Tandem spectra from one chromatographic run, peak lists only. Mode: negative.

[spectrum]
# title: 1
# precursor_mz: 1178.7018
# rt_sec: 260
Product m/z	rel_int
156.990	5
254.950	5
352.943	14
445.704	5
548.891	9
550.885	5
588.827	14
590.840	5
646.855	5
648.847	5
686.811	9
688.805	40
688.838	9
742.779	5
744.841	5
784.738	9
784.781	35
784.825	9
785.758	5
786.802	38
786.826	13
822.735	5
824.699	5
840.752	9
882.764	33
884.749	100
885.744	9
920.759	9
922.700	9
922.743	14
938.719	14
980.719	9
980.746	9
982.709	33
982.802	9
1020.651	9

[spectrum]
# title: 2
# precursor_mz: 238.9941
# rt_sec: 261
Product m/z	rel_int
41.008	5
43.021	2
59.017	100
71.015	15
85.029	7
89.028	7
101.021	2
113.024	2

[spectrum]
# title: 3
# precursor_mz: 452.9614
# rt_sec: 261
Product m/z	rel_int
59.014	87
60.020	1
61.019	2
130.086	4
131.088	1
156.990	100
157.992	2
158.991	24

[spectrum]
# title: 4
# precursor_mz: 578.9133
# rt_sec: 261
Product m/z	rel_int
59.013	14
89.023	7
156.993	100
157.984	1
157.997	2
158.986	22
159.949	1
186.999	15
241.035	1
299.144	1
421.180	1

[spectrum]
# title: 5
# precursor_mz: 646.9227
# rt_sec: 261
Product m/z	rel_int
59.013	5
156.990	100
254.966	16
352.940	11

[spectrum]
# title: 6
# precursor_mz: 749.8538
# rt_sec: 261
Product m/z	rel_int
59.013	3
156.990	100
157.992	4
158.993	4
159.962	1
159.971	1
159.987	2
228.060	1
254.968	22
255.956	1
255.965	1
256.964	3
258.074	1
352.940	12
353.949	2
354.941	3
354.970	1
355.937	3
356.938	2
357.939	2
357.950	1
392.873	1
393.879	1
394.878	3
395.870	1
396.869	1
450.917	1
452.924	1
453.899	1
454.930	1
491.857	1
492.846	1
493.863	3

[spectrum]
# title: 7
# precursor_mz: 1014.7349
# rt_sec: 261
Product m/z	rel_int
156.990	24
157.997	12
228.064	18
254.968	12
328.896	24
352.932	12
354.936	12
424.017	24
425.027	24
426.021	12
426.875	31
427.017	12
450.920	24
451.923	12
451.938	12
521.978	18
521.997	12
523.000	44
523.990	24
524.852	100
524.991	31
525.010	12
525.996	18
548.891	12
550.875	12
619.955	18
620.967	24
621.962	24
621.983	24
622.817	88
622.950	24
719.950	18
720.802	80
720.934	24
757.867	24
818.741	18

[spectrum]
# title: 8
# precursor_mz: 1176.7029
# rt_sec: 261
Product m/z	rel_int
156.990	2
256.960	2
326.038	2
352.945	5
364.023	2
423.994	2
450.893	2
450.935	2
521.985	2
524.846	5
524.987	5
548.888	5
588.803	2
588.833	5
619.990	2
622.856	2
686.800	22
782.311	2
784.781	47
784.848	2
785.766	2
820.769	5
822.759	5
882.743	100
882.856	5
883.750	5
918.739	5
918.773	5
920.742	5
980.666	5
980.724	42
1018.721	10
1018.748	5
1078.675	5
1078.698	5
1079.709	5

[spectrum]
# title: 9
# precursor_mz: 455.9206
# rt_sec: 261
Product m/z	rel_int
59.017	100
60.016	25
61.982	25
89.024	75
130.086	25
156.988	75
157.008	50
157.992	75
158.988	50
159.994	25

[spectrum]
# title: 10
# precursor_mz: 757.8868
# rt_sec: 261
Product m/z	rel_int
130.081	5
130.093	5
156.983	11
156.990	11
158.989	11
228.067	21
365.954	11
365.978	11
392.882	41
463.945	100
464.944	11
464.980	5
490.836	11
561.919	57
659.893	5

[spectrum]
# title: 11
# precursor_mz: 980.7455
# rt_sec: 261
Product m/z	rel_int
59.013	1
156.988	1
228.061	3
352.941	1
365.983	1
392.879	7
392.904	1
452.931	1
463.933	3
463.954	7
463.981	1
490.855	10
561.906	3
561.939	1
588.824	75
589.827	3
589.861	3
624.801	1
624.832	1
686.801	100
687.818	4
722.770	1
722.796	1
724.781	1
784.652	1
784.790	40
785.727	1
785.778	1
785.830	1
805.967	3
807.000	3
822.800	1
882.732	1
882.761	3
882.836	1

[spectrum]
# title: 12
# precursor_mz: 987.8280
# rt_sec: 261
Product m/z	rel_int
156.992	30
228.063	20
328.902	30
352.941	20
399.963	41
424.012	30
425.019	20
426.869	41
426.884	20
427.017	20
490.864	41
496.096	20
497.092	20
497.947	51
498.088	20
522.001	20
524.003	20
524.856	30
524.982	20
588.817	30
594.076	30
595.930	100
596.078	20
619.966	20
621.945	20
622.958	20
633.994	20
686.794	30
692.025	20
693.904	100
694.063	20
731.933	20
791.785	20
791.840	30
791.876	100
792.002	20

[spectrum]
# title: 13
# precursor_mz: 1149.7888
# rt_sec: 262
Product m/z	rel_int
130.080	4
156.980	4
228.065	4
299.127	4
326.031	4
352.935	4
399.968	4
424.000	4
450.914	8
450.932	4
490.855	4
521.982	4
588.820	8
595.046	4
595.924	4
621.962	4
659.886	4
686.779	8
686.812	12
686.827	12
687.818	4
755.468	4
755.916	4
757.818	4
757.887	23
784.786	22
786.767	4
795.831	4
795.878	4
855.846	91
856.828	8
882.795	12
953.840	100
954.839	8
1051.789	8
1051.839	8

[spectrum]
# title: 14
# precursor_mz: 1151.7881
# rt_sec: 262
Product m/z	rel_int
588.827	6
590.810	6
659.904	6
661.895	11
661.916	11
686.779	6
686.816	6
688.754	6
688.809	17
757.876	22
757.938	6
759.861	17
759.919	11
784.774	11
786.795	11
813.825	11
813.865	17
840.728	6
855.796	6
855.833	11
855.878	86
857.882	100
858.726	17
858.746	11
882.749	11
884.783	17
884.800	11
911.777	11
911.837	35
953.780	11
953.814	22
955.855	79
956.846	11
1009.799	11
1053.786	22
1053.831	17

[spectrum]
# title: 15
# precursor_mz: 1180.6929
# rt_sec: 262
Product m/z	rel_int
299.135	25
352.946	25
450.920	25
521.985	37
548.889	25
593.052	37
619.935	25
619.956	25
619.995	37
688.817	50
691.053	96
717.942	62
786.763	37
786.795	37
788.810	25
789.023	94
815.914	50
840.744	25
842.762	25
884.745	37
886.757	62
886.815	25
887.004	100
913.891	25
913.917	25
940.702	25
940.732	25
940.771	12
955.846	25
984.658	25
984.733	25
984.760	25
984.795	25
984.949	25
984.998	25
1082.940	25

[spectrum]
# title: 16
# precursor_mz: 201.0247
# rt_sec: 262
Product m/z	rel_int
59.015	100
103.042	25
115.088	25
130.089	25

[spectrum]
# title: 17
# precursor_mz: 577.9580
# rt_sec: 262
Product m/z	rel_int
89.021	25
130.093	75
131.091	50
141.015	100
156.990	50
164.072	25
186.997	25
212.088	50
213.081	25
228.061	50
229.067	25
283.159	50
284.157	50
284.172	50
299.132	50
409.179	25
480.235	25

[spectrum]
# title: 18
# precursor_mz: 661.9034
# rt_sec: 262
Product m/z	rel_int
59.011	12
130.086	59
156.990	47
158.988	12
186.999	12
198.999	12
212.083	12
213.091	12
228.061	100
230.051	24
230.066	36
245.069	12
270.070	12
294.902	36
296.893	36
296.913	12
299.120	12
299.135	12
323.959	12
350.871	12
365.946	12
365.981	47
367.978	59
368.844	47
392.854	12
392.871	36
394.870	24
394.884	24
395.119	12
421.940	24
463.945	59
465.953	65
466.806	24
563.923	12

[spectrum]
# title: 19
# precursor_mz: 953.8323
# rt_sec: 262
Product m/z	rel_int
130.091	8
228.067	12
299.118	4
367.967	4
392.879	12
463.951	8
465.935	4
490.867	12
490.883	8
561.922	30
562.945	12
588.844	21
616.037	4
659.843	4
659.901	100
686.812	12
757.891	72
757.934	4
758.882	8
855.809	4
855.854	8
856.841	4

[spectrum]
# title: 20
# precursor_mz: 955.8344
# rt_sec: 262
Product m/z	rel_int
156.992	6
228.056	6
299.123	6
324.708	6
333.115	6
392.882	6
463.945	12
465.953	24
490.877	12
561.909	24
561.942	18
562.919	6
563.919	31
563.953	6
564.059	6
588.824	18
588.837	12
590.813	24
590.834	12
591.015	6
617.887	6
659.908	78
660.919	6
661.884	43
661.909	100
662.173	6
662.770	6
688.787	12
688.820	12
715.854	24
715.899	12
757.887	31
759.834	12
759.877	69
759.919	12
813.853	18

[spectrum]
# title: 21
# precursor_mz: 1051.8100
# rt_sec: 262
Product m/z	rel_int
490.852	10
561.939	20
588.817	31
588.834	10
655.925	10
659.897	51
659.930	20
661.884	10
686.805	31
686.830	20
714.021	10
714.130	10
757.876	100
757.926	10
758.859	10
758.901	20
759.877	10
784.770	41
784.794	10
784.881	10
786.070	10
855.866	71
856.841	10
882.828	10
883.058	10
891.911	10
893.968	10
909.877	10
953.823	20
992.469	10

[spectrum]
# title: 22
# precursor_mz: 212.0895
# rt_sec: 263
Product m/z	rel_int
59.012	3
130.088	100

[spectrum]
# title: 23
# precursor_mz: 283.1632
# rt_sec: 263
Product m/z	rel_int
129.688	1
130.088	100

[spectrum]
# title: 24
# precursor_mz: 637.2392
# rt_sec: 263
Product m/z	rel_int
130.086	44
299.135	100
300.140	2

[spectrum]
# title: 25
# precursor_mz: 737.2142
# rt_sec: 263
Product m/z	rel_int
130.088	22
228.069	4
298.212	1
299.135	100
300.142	8
301.134	12
470.192	1

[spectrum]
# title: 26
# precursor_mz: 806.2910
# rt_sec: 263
Product m/z	rel_int
130.085	5
299.138	100
300.145	3
301.141	3
468.189	9
637.243	4

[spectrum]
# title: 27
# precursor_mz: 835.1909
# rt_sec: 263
Product m/z	rel_int
130.085	7
228.061	5
230.056	1
298.195	1
299.138	100
300.147	5
301.134	9
302.139	2
397.113	2
399.109	2
453.072	1
468.189	12
469.187	1
470.174	2
497.089	1
524.136	2
566.144	2
566.171	3
568.172	3
569.034	1
569.164	1
622.110	1
622.138	2
637.243	5
639.221	2
666.056	1
693.180	1
693.213	2

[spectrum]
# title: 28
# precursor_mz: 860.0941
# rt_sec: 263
Product m/z	rel_int
130.086	6
228.059	8
283.164	2
283.258	2
299.135	100
300.140	8
301.136	6
326.031	2
380.863	2
397.110	8
397.127	4
398.108	2
423.989	2
424.009	4
468.177	8
469.175	4
470.177	4
494.995	2
495.095	9
495.120	2
522.015	2
524.142	4
524.161	2
542.109	2
566.155	9
567.165	4
568.122	2
568.159	2
592.978	2
593.046	2
593.067	2
622.138	2
637.251	6
639.214	2
664.103	2
664.150	4

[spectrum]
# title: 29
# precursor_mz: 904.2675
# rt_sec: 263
Product m/z	rel_int
130.085	2
228.065	7
299.135	100
300.132	2
397.110	3
468.186	24
469.199	1
566.165	19
567.151	1
637.240	26
638.234	2
735.229	10
806.283	4
806.335	1

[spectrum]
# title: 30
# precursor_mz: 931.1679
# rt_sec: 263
Product m/z	rel_int
130.086	6
228.063	6
298.207	1
299.140	100
300.142	4
397.096	4
397.130	4
424.006	1
466.701	1
468.195	16
469.156	1
495.086	5
564.391	1
566.158	23
567.168	3
592.137	1
593.081	1
637.247	20
638.219	3
638.248	4
664.113	5
664.157	3
665.135	1
734.944	1
735.233	6
736.198	1
759.169	1
761.149	1
761.172	1
762.033	3
762.177	4
806.259	1
806.287	4
833.168	1
833.205	1

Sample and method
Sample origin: Homo sapiens
Mass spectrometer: ABI Sciex 6600 TripleTOF
Study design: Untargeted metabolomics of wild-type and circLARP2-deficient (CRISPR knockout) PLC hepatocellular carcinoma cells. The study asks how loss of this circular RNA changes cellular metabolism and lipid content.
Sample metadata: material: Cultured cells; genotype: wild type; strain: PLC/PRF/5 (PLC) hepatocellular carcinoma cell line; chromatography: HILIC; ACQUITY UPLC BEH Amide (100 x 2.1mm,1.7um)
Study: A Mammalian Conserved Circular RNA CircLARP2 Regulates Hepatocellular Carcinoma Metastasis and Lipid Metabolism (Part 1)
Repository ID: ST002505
